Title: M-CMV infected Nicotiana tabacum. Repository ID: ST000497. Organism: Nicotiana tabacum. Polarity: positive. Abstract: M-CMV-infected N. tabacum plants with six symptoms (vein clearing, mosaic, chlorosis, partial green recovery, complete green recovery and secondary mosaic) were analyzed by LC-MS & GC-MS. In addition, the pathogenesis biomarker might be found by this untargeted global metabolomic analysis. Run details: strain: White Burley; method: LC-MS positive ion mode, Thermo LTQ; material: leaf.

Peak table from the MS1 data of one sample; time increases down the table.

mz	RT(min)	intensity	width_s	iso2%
855.9	5.59	1.7e4	4	-
732.7	5.59	1.7e4	5	-
193.0	5.59	1.6e4	8	-
793.8	5.59	1.6e4	5	-
394.4	5.59	1.5e4	7	-
197.3	5.59	1.5e4	5	-
718.7	5.59	1.5e4	10	-
329.4	5.60	3.3e4	2	-
493.9	5.60	3.3e4	3	-
200.4	5.60	3.2e4	6	-
376.3	5.60	2.6e4	3	-
787.9	5.60	2.4e4	3	-
879.0	5.60	1.8e4	5	-
794.9	5.60	1.7e4	2	-
300.2	5.60	1.5e4	4	-
617.7	5.60	1.3e4	3	-
880.3	5.61	6.3e4	4	-
337.5	5.61	5.8e4	2	-
848.7	5.61	3.9e4	10	-
331.5	5.61	3.0e4	3	-
95.2	5.61	2.9e4	7	-
790.7	5.61	2.3e4	3	-
819.8	5.61	2.3e4	3	-
822.7	5.61	2.0e4	9	-
600.5	5.61	1.9e4	5	-
670.6	5.61	1.7e4	4	-
762.3	5.61	1.7e4	3	-
930.5	5.61	1.7e4	3	-
919.7	5.61	1.5e4	4	-
984.0	5.61	1.5e4	4	-
738.7	5.61	1.5e4	3	-
860.9	5.61	1.5e4	4	-
569.7	5.61	1.4e4	4	-
965.2	5.61	1.4e4	4	-
923.7	5.61	1.3e4	4	-
628.9	5.62	4.1e4	2	-
904.0	5.62	3.6e4	6	-
627.9	5.62	3.5e4	2	-
885.1	5.62	3.1e4	4	-
291.2	5.62	2.9e4	2	-
631.0	5.62	2.6e4	3	-
852.7	5.62	2.4e4	4	-
931.9	5.62	2.3e4	3	-
468.5	5.62	2.2e4	1	-
834.7	5.62	1.8e4	4	-
783.7	5.62	1.6e4	5	-
863.8	5.62	1.6e4	3	-
883.7	5.62	1.5e4	12	-
826.3	5.62	1.5e4	4	-
114.9	5.62	1.5e4	7	-
512.5	5.62	1.4e4	2	-
855.6	5.62	1.3e4	3	-
351.4	5.62	1.8e4	4	-
292.2	5.63	6.0e4	2	-
346.3	5.63	4.1e4	7	-
336.3	5.63	3.8e4	2	-
385.5	5.63	2.9e4	2	-
372.3	5.63	2.5e4	2	-
307.5	5.63	2.4e4	4	-
297.2	5.63	1.9e4	6	-
963.9	5.64	2.7e4	4	-
936.4	5.64	1.8e4	3	-
712.4	5.64	1.5e4	3	-
526.6	5.64	1.5e4	3	-
613.7	5.66	4.9e4	3	-
624.2	5.66	4.5e4	4	-
774.9	5.66	3.5e4	3	-
350.4	5.66	2.7e4	3	-
936.9	5.66	2.1e4	6	-
812.8	5.66	1.3e4	6	-
443.5	5.67	2.8e4	3	-
449.6	5.67	2.3e4	7	-
427.3	5.67	1.9e4	3	-
728.3	5.67	1.8e4	4	-
791.9	5.68	3.3e4	3	-
648.5	5.68	1.6e4	4	-
272.3	5.68	1.6e4	7	-
784.7	5.68	5.3e4	3	-
349.5	5.68	4.8e4	2	-
820.8	5.68	2.7e4	4	-
790.0	5.68	1.9e4	2	-
777.3	5.68	1.6e4	5	-
649.2	5.68	1.4e4	3	-
813.7	5.69	1.5e4	3	-
953.1	5.69	1.4e4	2	-
429.6	5.70	5.7e4	3	-
651.7	5.70	2.4e4	2	-
431.5	5.70	1.5e4	3	-
848.1	5.70	1.4e4	6	-
646.6	5.70	1.3e4	3	-
271.4	5.70	4.7e4	2	-
300.4	5.70	4.3e4	3	-
451.6	5.70	2.1e4	2	-
646.3	5.70	2.0e4	5	-
322.5	5.70	2.0e4	2	-
857.4	5.70	1.9e4	4	-
381.4	5.70	1.5e4	2	-
812.4	5.70	1.4e4	7	-
970.2	5.70	1.4e4	6	-
192.4	5.71	1.6e4	3	-
932.8	5.71	1.6e4	8	-
806.7	5.71	1.5e4	6	-
721.8	5.72	6.9e4	5	21
833.2	5.72	4.6e4	5	-
908.8	5.72	4.4e4	8	-
906.8	5.72	2.9e4	3	-
905.2	5.72	2.8e4	3	-
351.4	5.72	2.1e4	3	-
821.7	5.72	2.1e4	3	-
829.8	5.72	2.0e4	4	-
817.5	5.72	1.9e4	3	-
933.8	5.72	1.8e4	3	-
868.1	5.72	1.8e4	3	-
816.7	5.72	1.7e4	6	-
768.4	5.72	1.7e4	3	-
341.1	5.72	1.6e4	2	-
600.6	5.72	1.5e4	7	-
997.6	5.72	1.4e4	8	-
880.2	5.73	7.0e4	15	-
256.4	5.73	5.4e4	2	-
834.2	5.73	5.0e4	4	-
311.3	5.73	5.0e4	2	-
289.4	5.73	4.3e4	2	-
880.9	5.73	3.6e4	5	-
772.0	5.73	3.6e4	2	-
757.6	5.73	3.5e4	4	-
704.5	5.73	3.0e4	5	-
612.4	5.73	2.9e4	7	-
745.8	5.73	2.4e4	3	-
878.0	5.73	2.1e4	4	-
217.1	5.73	1.9e4	17	-
761.8	5.73	1.9e4	5	-
569.9	5.73	1.9e4	3	-
876.8	5.73	1.8e4	9	-
951.8	5.73	1.7e4	4	-
294.6	5.73	1.7e4	5	-
233.3	5.73	1.6e4	3	-
983.1	5.73	1.6e4	5	-
290.4	5.73	1.5e4	6	-
223.2	5.73	1.4e4	10	-
388.3	5.73	1.4e4	4	-
189.2	5.73	1.4e4	13	-
741.3	5.73	1.3e4	2	-
703.6	5.73	3.2e4	16	-
568.0	5.73	3.1e4	4	-
902.6	5.73	2.0e4	3	-
883.7	5.73	2.0e4	8	-
815.9	5.73	1.8e4	2	-
612.3	5.73	1.6e4	4	-
603.8	5.73	1.4e4	9	-
767.4	5.73	1.3e4	2	-
832.3	5.74	4.7e4	4	-
295.9	5.74	2.6e4	8	-
598.2	5.74	2.5e4	5	-
689.2	5.74	1.6e4	2	-
823.8	5.74	1.6e4	8	-
947.9	5.74	1.5e4	7	-
790.2	5.74	1.3e4	3	-
448.3	5.75	2.8e4	5	-
599.3	5.75	2.2e4	3	-
818.7	5.75	2.2e4	3	-
158.3	5.75	1.8e4	4	-
838.5	5.75	1.7e4	2	-
746.8	5.75	1.4e4	4	-
859.4	5.75	1.4e4	3	-
882.5	5.75	2.4e4	10	-
193.0	5.75	1.8e4	3	-
623.4	5.75	1.5e4	6	-
783.8	5.76	6.1e4	3	-
282.4	5.76	2.2e4	2	-
831.7	5.76	2.1e4	3	-
551.5	5.76	2.1e4	3	-
569.6	5.76	1.8e4	3	-
843.7	5.76	1.3e4	9	-
909.8	5.77	6.4e4	13	-
756.5	5.77	4.1e4	7	-
630.5	5.77	4.0e4	3	-
635.8	5.77	2.4e4	3	-
331.3	5.77	2.1e4	2	-
846.7	5.77	1.9e4	7	-
948.9	5.77	1.8e4	3	-
124.0	5.77	1.6e4	17	-
966.7	5.77	1.6e4	6	-
861.8	5.77	1.4e4	9	-
922.7	5.77	1.3e4	9	-
792.4	5.78	4.5e4	3	-
832.1	5.78	3.1e4	2	-
979.9	5.78	2.5e4	5	-
997.9	5.78	2.3e4	4	-
614.5	5.78	2.2e4	8	-
768.7	5.78	1.6e4	4	-
999.5	5.78	1.5e4	8	-
962.6	5.78	1.4e4	3	-
774.6	5.78	4.3e4	8	-
766.2	5.78	3.2e4	9	-
852.8	5.78	2.8e4	15	-
903.0	5.78	2.2e4	4	-
824.7	5.78	2.1e4	18	-
974.8	5.78	1.9e4	3	-
399.7	5.78	1.9e4	3	-
683.4	5.78	1.7e4	7	-
982.0	5.78	1.7e4	9	-
812.7	5.78	1.7e4	6	-
369.5	5.78	1.6e4	3	-
817.9	5.78	1.6e4	3	-
629.8	5.78	1.5e4	3	-
935.0	5.78	1.5e4	4	-
956.6	5.78	1.3e4	5	-
842.8	5.78	1.3e4	9	-
881.6	5.79	3.7e4	7	-
400.3	5.79	1.9e4	4	-
795.8	5.79	1.8e4	7	-
287.1	5.79	1.4e4	4	-
929.4	5.79	1.4e4	3	-
893.0	5.80	1.9e4	6	-
566.5	5.80	1.5e4	5	-
228.2	5.80	1.4e4	2	-
374.3	5.80	1.3e4	7	-
624.4	5.80	1.7e4	7	-
907.7	5.81	6.9e4	17	-
303.5	5.81	2.5e4	5	-
592.3	5.81	2.4e4	4	-
951.7	5.81	2.2e4	4	-
863.9	5.81	1.9e4	13	-
707.9	5.81	1.8e4	9	-
860.8	5.81	1.8e4	14	-
621.9	5.81	1.7e4	3	-
362.5	5.81	1.6e4	4	-
628.6	5.81	1.6e4	4	-
776.3	5.81	1.5e4	2	-
357.3	5.81	1.4e4	3	-
571.7	5.81	1.3e4	5	-
584.6	5.81	1.3e4	9	-
597.7	5.82	3.7e4	4	-
599.6	5.82	1.4e4	2	-
648.6	5.83	1.6e4	4	-
626.2	5.84	5.8e4	3	22
849.8	5.84	3.8e4	14	-
906.4	5.84	3.7e4	19	-
826.8	5.84	2.7e4	4	-
829.5	5.84	1.9e4	4	-
631.8	5.85	3.4e4	4	-
591.4	5.85	1.6e4	3	-
408.6	5.85	1.4e4	4	-
936.6	5.86	6.6e4	4	-
765.8	5.86	6.3e4	2	-
464.4	5.86	3.2e4	5	-
839.3	5.86	2.4e4	2	-
179.4	5.86	1.9e4	5	-
915.8	5.86	1.6e4	4	-
820.0	5.86	1.6e4	6	-
983.0	5.86	1.6e4	7	-
388.2	5.86	1.5e4	3	-
464.0	5.86	6.9e4	4	-
936.9	5.86	5.2e4	5	-
360.2	5.86	4.9e4	3	-
366.5	5.86	4.9e4	3	-
929.8	5.86	2.5e4	3	-
938.4	5.86	2.1e4	7	-
446.4	5.86	2.0e4	3	-
923.8	5.86	1.9e4	9	-
364.3	5.86	1.6e4	3	-
469.6	5.87	4.4e4	3	-
827.6	5.87	2.2e4	7	-
813.8	5.87	2.1e4	4	-
811.8	5.87	1.8e4	5	-
915.1	5.87	1.7e4	4	-
916.4	5.87	1.6e4	5	-
926.0	5.87	1.5e4	3	-
949.6	5.87	1.3e4	4	-
365.5	5.87	1.3e4	4	-
748.9	5.87	1.3e4	12	-
912.9	5.87	1.3e4	9	-
463.5	5.88	4.3e4	5	-
775.8	5.88	4.2e4	4	-
800.7	5.89	6.8e4	3	-
879.5	5.89	3.2e4	10	-
928.9	5.89	1.5e4	6	-
868.7	5.89	1.4e4	4	-
951.9	5.89	1.4e4	14	-
642.0	5.89	2.9e4	3	-
931.7	5.89	2.4e4	17	-
821.8	5.89	2.3e4	10	-
643.3	5.89	2.1e4	4	-
938.8	5.89	1.9e4	7	-
854.9	5.89	1.9e4	7	-
876.7	5.89	1.8e4	6	-
825.8	5.89	1.6e4	8	-
611.4	5.89	1.6e4	10	-
920.8	5.89	1.5e4	7	-
884.7	5.89	1.4e4	11	-
881.5	5.90	5.4e4	5	-
754.3	5.90	3.6e4	6	-
122.2	5.90	2.9e4	4	-
808.8	5.90	2.5e4	4	-
736.6	5.90	2.4e4	3	-
862.8	5.90	2.1e4	8	-
930.6	5.90	1.9e4	7	-
981.5	5.90	1.7e4	4	-
919.7	5.90	1.6e4	8	-
535.8	5.90	1.5e4	3	-
708.9	5.90	1.3e4	2	-
903.8	5.91	4.5e4	9	-
684.4	5.91	2.5e4	6	-
807.9	5.91	1.5e4	9	-
95.3	5.91	3.4e4	3	-
901.8	5.91	3.3e4	14	-
877.9	5.91	2.3e4	2	-
765.9	5.91	1.7e4	6	-
294.5	5.91	1.5e4	4	-
761.0	5.91	1.5e4	3	-
790.9	5.91	1.5e4	7	-
857.9	5.91	1.4e4	6	-
288.3	5.91	1.4e4	6	-
945.8	5.91	1.3e4	5	-
159.0	5.92	4.8e4	23	-
786.7	5.92	3.4e4	8	-
122.8	5.92	3.2e4	6	-
192.2	5.92	1.5e4	4	-
537.2	5.92	1.3e4	5	-
437.6	5.93	5.9e4	2	11
880.9	5.93	5.5e4	3	-
850.7	5.93	3.8e4	16	-
816.6	5.93	2.6e4	7	-
114.1	5.93	1.5e4	2	-
432.3	5.94	6.3e4	3	-
822.9	5.94	2.9e4	4	-
754.6	5.94	2.8e4	10	-
975.7	5.94	2.8e4	15	-
766.8	5.94	2.3e4	2	-
759.7	5.94	2.0e4	7	-
812.8	5.94	1.7e4	5	-
271.3	5.94	1.6e4	4	-
840.8	5.94	1.5e4	7	-
879.2	5.94	2.8e4	3	-
883.7	5.94	1.6e4	3	-
834.3	5.94	1.6e4	3	-
837.6	5.94	1.5e4	7	-
869.8	5.94	1.4e4	4	-
952.8	5.94	1.4e4	12	-
679.7	5.94	1.3e4	3	-
853.9	5.95	3.4e4	12	-
967.8	5.95	2.1e4	5	-
838.7	5.95	1.4e4	6	-
685.5	5.95	1.4e4	8	-
680.2	5.96	6.4e4	3	-
663.7	5.96	4.4e4	3	22
160.3	5.96	2.8e4	3	-
683.6	5.96	2.6e4	9	-
905.4	5.96	2.3e4	3	-
682.6	5.96	2.2e4	6	-
900.7	5.96	2.2e4	15	-
932.6	5.96	2.1e4	2	-
859.8	5.96	1.9e4	10	-
685.9	5.96	1.5e4	6	-
670.2	5.96	1.3e4	6	-
806.8	5.97	4.7e4	3	-
784.7	5.97	4.4e4	3	-
681.1	5.97	3.1e4	2	-
809.8	5.97	2.8e4	2	-
369.3	5.97	2.2e4	2	-
855.7	5.97	1.7e4	2	-
538.1	5.97	1.7e4	3	-
925.7	5.97	1.6e4	11	-
870.7	5.97	1.5e4	4	-
783.7	5.97	3.9e4	3	-
787.9	5.97	3.3e4	5	-
939.8	5.97	3.3e4	2	-
284.4	5.97	2.8e4	3	-
597.7	5.97	1.4e4	3	-
445.6	5.97	1.3e4	4	-
592.4	5.98	2.2e4	3	-
934.4	5.98	1.8e4	5	-
956.4	5.99	5.9e4	3	23
773.9	5.99	3.8e4	3	-
413.5	6.00	4.3e4	2	16
592.0	6.00	2.1e4	3	-
624.5	6.00	1.9e4	6	-
866.4	6.01	3.6e4	4	-
407.7	6.01	2.8e4	4	-
713.8	6.02	6.2e4	4	-
865.2	6.02	4.1e4	6	-
623.9	6.02	2.8e4	2	-
593.3	6.02	1.5e4	4	-
826.6	6.02	1.6e4	4	-
371.3	6.02	1.3e4	3	-
782.6	6.03	6.4e4	10	-
771.6	6.03	3.2e4	3	-
770.5	6.03	2.9e4	6	-
787.9	6.03	2.2e4	5	-
580.3	6.03	1.7e4	6	-
696.7	6.03	1.5e4	3	-
387.5	6.03	1.4e4	4	-
658.3	6.04	3.3e4	3	-
776.8	6.04	3.0e4	6	-
805.3	6.04	2.7e4	4	-
359.3	6.04	1.7e4	2	-
479.9	6.04	1.3e4	2	-
796.5	6.05	5.4e4	13	-
303.6	6.05	2.6e4	4	-
